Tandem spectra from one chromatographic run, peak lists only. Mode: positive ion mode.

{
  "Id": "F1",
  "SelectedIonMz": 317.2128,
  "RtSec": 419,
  "ms2": [[315.187, 100], [280.122, 71], [115.078, 54], [284.054, 51], [189.074, 50], [133.103, 38]]
}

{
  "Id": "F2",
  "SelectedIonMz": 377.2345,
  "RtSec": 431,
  "ms2": [[377.231, 100], [375.085, 11], [210.118, 7], [375.252, 7], [116.062, 7], [153.052, 7], [319.188, 6], [115.076, 6], [173.083, 6], [339.161, 5], [174.078, 5], [185.129, 5], [129.072, 5], [313.204, 4], [331.106, 4], [202.087, 4], [345.199, 4], [218.115, 4], [375.192, 4]]
}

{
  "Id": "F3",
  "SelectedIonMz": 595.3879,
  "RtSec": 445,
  "ms2": [[595.383, 100], [592.434, 5], [509.271, 4], [494.855, 3], [248.218, 3], [567.187, 3], [373.221, 3], [275.180, 3], [197.102, 3], [283.151, 3], [492.593, 3], [572.599, 3], [203.154, 3], [484.404, 3], [112.080, 3], [93.072, 3], [566.708, 3], [510.281, 3], [155.114, 3], [300.099, 3], [593.369, 3], [317.211, 2], [535.281, 2], [227.122, 2], [267.080, 2], [155.067, 2], [247.211, 2], [179.107, 2], [184.100, 2]]
}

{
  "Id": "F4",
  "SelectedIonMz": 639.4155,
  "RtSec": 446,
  "ms2": [[639.409, 100], [319.224, 7], [301.221, 6], [637.392, 6], [599.530, 5], [114.093, 5], [86.994, 5], [561.150, 5], [155.064, 5], [393.113, 5], [549.338, 3], [224.152, 3]]
}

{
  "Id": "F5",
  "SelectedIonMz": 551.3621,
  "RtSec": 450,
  "ms2": [[551.356, 100], [200.095, 7], [303.142, 6], [199.092, 5], [287.142, 5], [465.249, 4], [491.268, 3], [528.665, 3], [131.084, 3], [355.235, 3], [466.240, 3], [526.134, 3], [542.665, 3], [155.068, 3], [111.038, 3], [353.061, 3], [331.178, 3], [112.049, 2], [353.197, 2], [105.067, 2], [189.092, 2], [211.146, 2], [227.197, 2], [532.301, 2], [549.265, 2], [549.334, 2], [142.057, 2], [548.200, 2], [549.190, 2], [425.211, 2], [479.272, 2]]
}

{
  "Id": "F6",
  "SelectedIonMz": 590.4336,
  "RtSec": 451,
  "ms2": [[590.426, 100], [573.396, 56], [574.403, 23], [247.205, 18], [135.083, 16], [121.066, 15], [209.124, 15], [379.285, 15], [165.089, 14], [279.157, 13], [166.095, 11], [447.258, 11], [149.024, 10], [177.121, 10], [149.096, 10], [256.100, 10], [167.102, 10], [121.097, 10], [214.112, 9], [319.202, 9], [586.863, 9], [587.341, 9], [319.233, 8], [133.085, 8], [171.060, 8], [273.223, 8], [131.070, 7], [147.085, 6], [557.253, 6]]
}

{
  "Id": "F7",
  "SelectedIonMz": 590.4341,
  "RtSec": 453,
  "ms2": [[590.426, 100], [247.203, 62], [573.402, 51], [574.401, 46], [291.232, 30], [133.084, 29], [588.293, 23], [165.088, 21], [147.080, 21], [121.064, 18], [163.110, 15], [209.113, 15], [588.371, 14], [509.259, 14], [177.117, 13], [551.141, 11], [588.713, 11], [242.170, 11], [279.164, 11], [461.222, 11], [122.108, 11], [236.124, 11], [529.374, 10], [161.130, 10], [243.128, 10], [145.099, 10], [447.261, 10], [119.054, 9], [335.130, 9], [588.536, 9], [287.149, 9], [107.086, 9], [149.096, 9], [265.165, 9], [301.138, 9], [221.140, 8]]
}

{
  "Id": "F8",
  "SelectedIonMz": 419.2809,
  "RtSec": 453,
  "ms2": [[419.278, 100], [306.678, 6], [110.107, 6], [409.128, 6], [105.066, 5], [226.165, 5], [163.151, 5], [319.204, 5], [379.196, 4], [417.255, 4]]
}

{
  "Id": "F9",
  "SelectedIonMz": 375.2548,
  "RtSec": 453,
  "ms2": [[375.251, 100], [373.275, 13], [372.723, 12], [312.111, 10], [316.207, 8], [322.651, 8], [163.080, 8], [251.059, 8], [268.051, 7], [105.074, 7], [250.948, 7], [315.959, 7], [304.119, 7]]
}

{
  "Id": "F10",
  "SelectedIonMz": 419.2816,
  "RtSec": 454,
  "ms2": [[419.277, 100], [293.134, 7], [243.158, 5], [336.175, 5], [373.240, 5], [417.141, 4], [185.091, 4], [320.231, 4], [417.238, 3], [404.309, 3]]
}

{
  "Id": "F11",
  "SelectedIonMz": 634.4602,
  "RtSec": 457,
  "ms2": [[634.454, 100], [617.428, 52], [291.234, 25], [247.203, 21], [631.373, 19], [618.436, 19], [619.424, 19], [512.800, 18], [181.085, 18], [441.278, 17], [133.082, 16], [227.090, 16], [248.224, 16], [273.181, 16], [465.173, 16], [465.241, 16], [289.193, 15], [339.209, 15], [632.397, 15], [163.112, 14], [301.145, 12], [177.105, 11], [492.283, 11]]
}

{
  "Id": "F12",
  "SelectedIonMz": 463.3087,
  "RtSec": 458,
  "ms2": [[463.304, 100], [337.159, 10], [272.149, 6], [377.196, 5], [156.077, 5], [284.178, 5], [181.093, 4], [186.083, 3], [179.108, 3], [243.126, 3], [269.132, 3], [461.296, 3], [209.096, 3], [319.202, 3], [195.115, 3], [417.266, 3], [112.052, 3], [127.037, 2], [166.126, 2], [356.132, 2], [289.268, 2], [375.091, 2], [220.185, 2], [250.133, 2], [212.135, 2], [443.324, 2], [142.061, 2], [109.062, 2], [199.096, 2], [244.132, 2], [139.079, 2], [272.184, 2], [393.189, 2], [184.108, 2], [368.209, 2], [405.172, 2]]
}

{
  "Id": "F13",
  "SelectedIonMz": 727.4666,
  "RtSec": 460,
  "ms2": [[727.456, 100], [375.254, 8], [303.124, 5], [515.313, 4], [217.020, 4], [289.143, 4], [724.500, 4], [121.073, 4], [449.311, 4], [621.961, 4], [107.089, 4], [378.130, 3], [641.342, 3], [187.114, 3], [431.251, 3], [515.251, 3], [723.500, 3], [367.204, 3], [376.255, 3], [413.261, 3]]
}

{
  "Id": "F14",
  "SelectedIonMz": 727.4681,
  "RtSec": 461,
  "ms2": [[727.458, 100], [375.250, 13], [383.223, 4], [269.205, 4], [210.141, 3], [135.080, 3], [460.713, 3], [449.228, 3], [381.192, 3], [293.168, 3], [723.499, 2], [274.156, 2], [419.183, 2], [669.415, 2], [725.380, 2]]
}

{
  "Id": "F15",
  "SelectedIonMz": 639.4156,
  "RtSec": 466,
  "ms2": [[639.407, 100], [553.293, 2], [184.105, 1], [636.459, 1], [375.196, 1], [637.438, 1], [329.157, 1], [347.163, 1], [169.082, 1], [274.139, 1], [142.061, 1], [635.444, 1], [287.145, 1], [244.130, 1], [199.090, 1], [537.342, 1], [484.118, 1], [569.391, 1], [251.815, 1], [517.761, 1], [243.117, 1], [637.308, 1], [242.040, 1], [293.181, 1], [297.166, 1], [325.063, 1], [483.290, 1]]
}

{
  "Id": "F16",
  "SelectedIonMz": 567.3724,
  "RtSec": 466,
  "ms2": [[567.364, 100], [465.334, 67], [466.338, 27], [148.087, 17], [133.057, 8], [355.221, 8], [239.097, 8], [361.689, 6], [565.005, 6], [231.132, 6], [257.153, 6], [258.157, 5], [565.247, 5], [235.126, 5], [264.262, 5], [357.207, 4], [259.169, 4]]
}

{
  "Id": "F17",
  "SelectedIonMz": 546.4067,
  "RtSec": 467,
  "ms2": [[529.375, 100], [403.233, 28], [291.231, 22], [530.375, 18], [247.205, 16], [149.098, 12], [477.234, 11], [209.120, 10], [177.111, 10], [287.151, 9], [160.122, 9], [273.233, 9], [133.087, 9], [527.339, 9], [145.074, 8], [275.202, 8], [484.307, 8], [543.335, 8], [315.209, 7], [193.104, 7], [248.212, 7], [544.336, 6], [121.066, 6], [135.079, 6]]
}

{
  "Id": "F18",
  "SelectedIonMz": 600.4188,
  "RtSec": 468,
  "ms2": [[597.387, 100], [598.394, 24], [596.382, 17], [195.116, 13], [597.319, 10], [179.121, 7], [338.173, 7], [157.101, 7], [201.152, 7], [225.133, 7], [158.120, 7], [109.100, 6], [561.364, 6], [494.132, 5], [555.118, 5], [319.233, 4], [375.249, 4]]
}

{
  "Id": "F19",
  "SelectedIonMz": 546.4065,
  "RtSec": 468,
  "ms2": [[546.401, 100], [529.372, 97], [247.204, 44], [403.232, 43], [133.085, 32], [291.232, 29], [165.093, 25], [121.065, 23], [530.374, 23], [248.208, 15], [479.256, 15], [215.089, 14], [249.212, 12], [273.219, 12], [147.078, 11], [186.092, 11], [271.149, 11], [404.233, 11], [199.098, 10], [465.242, 10], [155.093, 9], [531.384, 8], [192.148, 8], [487.283, 8], [134.086, 8], [149.053, 8], [292.232, 8], [478.503, 8], [485.344, 8], [488.289, 8], [165.043, 8], [543.330, 8], [352.213, 8], [142.062, 7], [151.115, 7], [321.190, 7]]
}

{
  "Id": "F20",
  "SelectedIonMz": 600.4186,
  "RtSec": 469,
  "ms2": [[597.389, 100], [598.383, 33], [596.389, 19], [331.225, 8], [445.767, 7], [197.781, 6], [375.253, 6], [101.052, 6], [600.421, 6], [237.155, 6], [155.067, 5], [293.180, 5], [333.200, 4], [167.100, 4]]
}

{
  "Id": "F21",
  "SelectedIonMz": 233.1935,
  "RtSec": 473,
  "ms2": [[233.191, 100], [217.159, 21], [201.129, 8], [133.104, 6], [190.994, 6], [122.073, 5], [189.127, 5], [161.098, 4]]
}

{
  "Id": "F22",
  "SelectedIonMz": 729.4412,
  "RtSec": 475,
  "ms2": [[375.250, 100], [376.255, 33], [727.459, 17], [187.110, 16], [159.074, 10], [644.031, 9], [76.055, 8], [420.196, 8], [401.277, 8], [421.232, 8], [574.332, 8], [273.151, 7], [354.129, 7], [315.188, 7], [419.178, 7], [727.404, 6], [445.186, 6], [269.182, 6], [457.228, 5], [316.217, 5], [337.172, 5], [354.206, 5], [576.333, 5]]
}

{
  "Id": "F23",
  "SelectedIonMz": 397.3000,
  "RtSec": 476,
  "ms2": [[271.152, 100], [121.065, 39], [165.091, 27], [272.156, 15], [177.110, 14], [397.294, 12], [227.141, 12], [395.144, 11], [335.192, 11], [149.024, 10], [209.115, 10], [119.085, 9], [157.107, 9], [133.080, 9], [166.093, 9], [213.164, 9], [387.028, 8], [207.119, 8], [100.996, 8], [273.165, 8], [136.995, 7], [140.028, 7], [317.658, 7], [242.204, 7], [128.033, 7], [173.130, 7], [331.209, 7], [118.079, 6], [119.050, 6], [354.174, 6], [377.173, 6], [107.051, 6], [117.070, 6], [185.051, 6], [325.237, 6], [247.204, 5]]
}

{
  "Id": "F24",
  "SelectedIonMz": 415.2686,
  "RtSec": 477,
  "ms2": [[271.153, 100], [397.295, 49], [413.264, 45], [157.098, 23], [135.118, 22], [293.142, 21], [272.156, 20], [394.328, 18], [209.114, 17], [398.296, 16], [243.041, 14], [413.443, 14], [413.338, 14], [177.109, 13], [138.091, 12], [295.184, 12], [315.190, 12], [220.131, 12], [395.328, 11], [274.159, 11], [341.199, 11], [371.244, 10], [375.274, 10], [122.072, 10], [301.139, 10], [399.298, 10], [227.127, 9]]
}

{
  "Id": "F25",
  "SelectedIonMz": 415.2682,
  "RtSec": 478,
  "ms2": [[271.154, 100], [413.269, 67], [293.136, 42], [121.065, 42], [397.297, 37], [193.118, 26], [315.191, 24], [397.253, 22], [319.706, 20], [397.343, 20], [398.292, 19], [297.185, 18], [398.114, 18], [239.183, 17], [135.083, 17], [325.680, 17], [337.069, 17], [387.349, 17], [402.318, 17], [153.111, 16], [247.202, 16], [273.153, 15], [121.100, 15], [185.088, 14], [283.149, 14], [415.268, 14], [105.065, 13], [189.092, 13], [339.217, 13], [165.091, 12], [285.163, 12], [333.158, 12], [219.102, 11], [175.072, 11]]
}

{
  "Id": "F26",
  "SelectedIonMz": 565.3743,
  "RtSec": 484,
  "ms2": [[293.172, 100], [565.371, 20], [294.176, 18], [135.079, 6], [265.266, 6], [563.326, 5], [546.525, 5], [295.182, 5], [210.150, 4], [544.230, 4], [317.198, 4], [213.127, 4], [451.290, 4], [297.237, 4], [185.095, 3], [277.209, 3], [562.399, 3]]
}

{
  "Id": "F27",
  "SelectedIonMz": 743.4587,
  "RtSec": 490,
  "ms2": [[273.148, 100], [741.472, 79], [382.208, 44], [341.169, 39], [290.147, 33], [476.287, 33], [243.134, 33], [187.117, 32], [259.137, 32], [353.207, 31], [371.118, 30], [177.090, 30], [261.144, 30], [262.151, 30], [271.123, 30], [302.144, 30], [339.186, 28], [179.108, 27], [185.099, 27], [637.353, 27], [423.238, 26], [148.052, 25], [495.277, 25], [517.761, 25], [274.153, 25], [560.203, 25], [145.030, 25], [246.164, 25], [279.093, 25], [369.114, 25], [132.970, 24], [137.137, 24], [227.072, 24], [355.208, 24], [419.218, 24], [374.234, 23]]
}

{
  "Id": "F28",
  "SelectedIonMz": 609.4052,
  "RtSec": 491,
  "ms2": [[609.398, 100], [567.259, 8], [539.273, 7], [568.258, 5], [568.499, 4], [606.436, 4], [289.156, 4], [392.348, 4], [535.235, 4], [182.109, 4], [607.445, 4], [309.205, 4], [326.197, 4], [85.035, 4], [517.230, 3], [303.184, 3], [95.047, 3], [163.041, 3], [194.123, 3], [360.281, 3], [195.144, 3], [276.848, 3], [374.233, 3], [536.245, 3], [185.081, 3], [195.116, 3], [607.360, 3], [225.169, 3], [539.233, 3], [569.272, 3], [299.210, 3], [169.102, 2], [173.131, 2], [297.172, 2], [491.254, 2], [349.169, 2]]
}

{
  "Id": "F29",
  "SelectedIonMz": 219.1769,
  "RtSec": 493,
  "ms2": [[219.175, 100], [203.145, 57], [105.071, 17], [173.092, 13], [121.101, 13], [161.131, 11], [133.100, 11], [189.128, 11], [142.076, 9], [204.164, 7], [128.062, 7], [85.975, 7], [186.111, 7], [188.121, 7], [146.105, 7], [147.112, 7], [216.057, 7], [185.126, 7], [133.071, 6], [161.092, 6], [170.112, 5], [187.112, 5], [119.085, 5], [122.053, 5], [145.104, 5], [159.118, 5], [131.084, 5], [163.109, 5], [132.092, 5], [175.151, 5]]
}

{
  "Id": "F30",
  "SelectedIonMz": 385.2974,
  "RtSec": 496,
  "ms2": [[385.292, 100], [145.100, 8], [345.218, 6], [383.325, 6], [372.101, 6], [318.108, 6], [363.029, 6], [149.135, 6], [339.237, 5], [227.125, 4], [171.113, 4], [199.060, 4], [171.075, 4]]
}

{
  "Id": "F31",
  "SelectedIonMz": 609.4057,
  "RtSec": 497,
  "ms2": [[607.281, 100], [606.450, 79], [334.183, 69], [605.435, 68], [483.278, 66], [377.138, 60], [386.226, 59], [502.844, 59], [606.367, 59], [349.171, 58], [379.242, 57], [250.162, 51], [425.143, 49], [510.264, 49], [350.165, 48], [297.130, 45], [343.192, 45], [200.097, 41], [607.377, 39], [189.125, 38], [315.162, 38]]
}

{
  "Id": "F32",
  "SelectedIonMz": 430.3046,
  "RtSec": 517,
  "ms2": [[430.304, 100], [410.244, 74], [337.210, 50], [129.073, 49], [358.132, 49], [411.280, 46], [135.082, 39], [427.212, 35], [311.296, 30], [390.205, 30]]
}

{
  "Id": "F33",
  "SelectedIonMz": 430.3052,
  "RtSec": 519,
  "ms2": [[430.306, 100], [286.192, 41], [229.159, 34], [137.102, 32], [428.131, 32], [428.258, 32], [323.674, 30], [308.674, 30], [371.254, 30], [390.225, 27], [203.137, 26], [269.219, 23], [311.301, 23], [385.276, 23], [427.223, 23], [391.230, 22], [105.065, 21], [428.227, 20]]
}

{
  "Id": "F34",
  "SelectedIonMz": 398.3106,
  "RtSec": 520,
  "ms2": [[121.065, 100], [138.091, 44], [261.221, 16], [384.095, 15], [262.179, 13], [122.068, 12], [121.104, 12], [136.074, 12], [243.209, 11], [244.213, 11], [133.098, 11], [145.097, 10], [316.222, 10], [211.149, 9], [234.143, 9], [189.162, 9], [248.163, 9], [211.109, 8], [139.096, 8], [396.135, 8], [182.122, 7], [175.057, 7], [368.193, 7], [378.790, 7], [350.699, 7], [352.852, 7], [251.087, 7], [103.052, 7], [213.019, 7], [329.171, 7], [396.341, 7], [209.137, 7], [177.164, 6], [304.228, 6], [123.116, 6], [288.200, 6]]
}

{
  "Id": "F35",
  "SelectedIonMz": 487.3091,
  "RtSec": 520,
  "ms2": [[487.303, 100], [383.255, 8], [427.280, 8], [221.094, 6], [161.097, 6], [137.060, 6], [376.127, 6], [374.322, 5], [309.174, 5], [485.315, 4], [443.272, 4], [389.232, 4], [485.157, 4], [484.209, 4]]
}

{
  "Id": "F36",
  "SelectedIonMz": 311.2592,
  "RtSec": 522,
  "ms2": [[311.256, 100], [309.130, 14], [296.980, 9], [192.114, 8], [308.749, 8], [195.115, 6], [309.252, 5], [309.216, 5]]
}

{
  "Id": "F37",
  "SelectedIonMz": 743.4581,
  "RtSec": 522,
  "ms2": [[743.448, 100], [382.211, 35], [273.145, 28], [302.146, 16], [383.213, 14], [274.154, 14], [339.190, 9], [741.438, 9], [353.212, 9], [389.244, 8], [177.090, 7], [149.092, 7], [187.111, 7], [191.103, 6], [192.112, 6], [231.140, 6], [261.146, 6], [275.154, 6], [259.138, 6], [315.154, 5], [299.161, 5], [203.111, 5], [313.211, 5], [447.249, 5], [384.246, 5], [275.127, 5], [290.148, 4], [313.169, 4], [248.138, 4], [697.414, 4], [133.065, 4], [330.178, 4], [337.186, 4], [398.240, 4], [154.950, 4], [365.196, 4]]
}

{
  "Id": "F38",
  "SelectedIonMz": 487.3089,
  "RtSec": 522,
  "ms2": [[487.303, 100], [428.285, 10], [427.278, 8], [121.086, 7], [175.077, 7], [159.119, 7], [464.387, 7], [341.257, 6], [352.192, 6], [337.218, 5], [163.114, 5], [365.197, 5], [171.080, 5]]
}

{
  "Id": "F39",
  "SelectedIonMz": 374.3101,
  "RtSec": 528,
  "ms2": [[374.306, 100], [121.064, 22], [138.092, 16], [344.225, 14], [159.102, 13], [259.162, 12], [243.131, 12], [276.164, 11], [115.053, 11], [158.098, 11], [201.083, 10], [343.222, 10], [202.096, 9], [372.349, 9], [279.206, 8], [170.975, 8], [117.070, 7], [243.216, 7], [306.079, 7], [188.121, 7], [207.130, 7], [258.156, 6], [121.099, 6], [128.065, 6], [217.084, 6], [109.102, 6], [103.053, 6], [105.068, 6], [313.226, 5], [130.070, 5], [287.154, 5], [335.234, 5], [315.205, 5]]
}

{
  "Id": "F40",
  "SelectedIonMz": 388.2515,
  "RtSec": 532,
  "ms2": [[388.246, 100], [149.024, 10], [148.112, 5], [176.105, 4], [167.034, 4], [121.101, 3], [276.119, 3], [107.083, 3], [134.097, 3], [194.116, 3], [149.096, 3], [209.130, 3], [141.066, 2], [341.245, 2], [212.125, 2], [283.171, 2], [347.241, 2], [235.149, 2], [131.086, 2], [195.125, 2], [216.100, 2], [107.053, 2], [302.150, 2], [372.094, 2], [122.110, 2], [177.113, 2], [187.065, 2], [222.146, 2], [342.183, 2], [167.085, 2], [345.225, 2], [183.120, 2], [119.086, 1], [258.133, 1], [328.225, 1], [123.120, 1]]
}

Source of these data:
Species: Cyanobacteria
Mass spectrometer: maXis
Preparation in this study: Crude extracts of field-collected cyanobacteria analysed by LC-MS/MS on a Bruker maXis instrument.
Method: maXis LC-MS/MS
Material: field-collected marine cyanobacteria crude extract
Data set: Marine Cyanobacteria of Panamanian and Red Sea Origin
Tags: cyanobacteria
MassIVE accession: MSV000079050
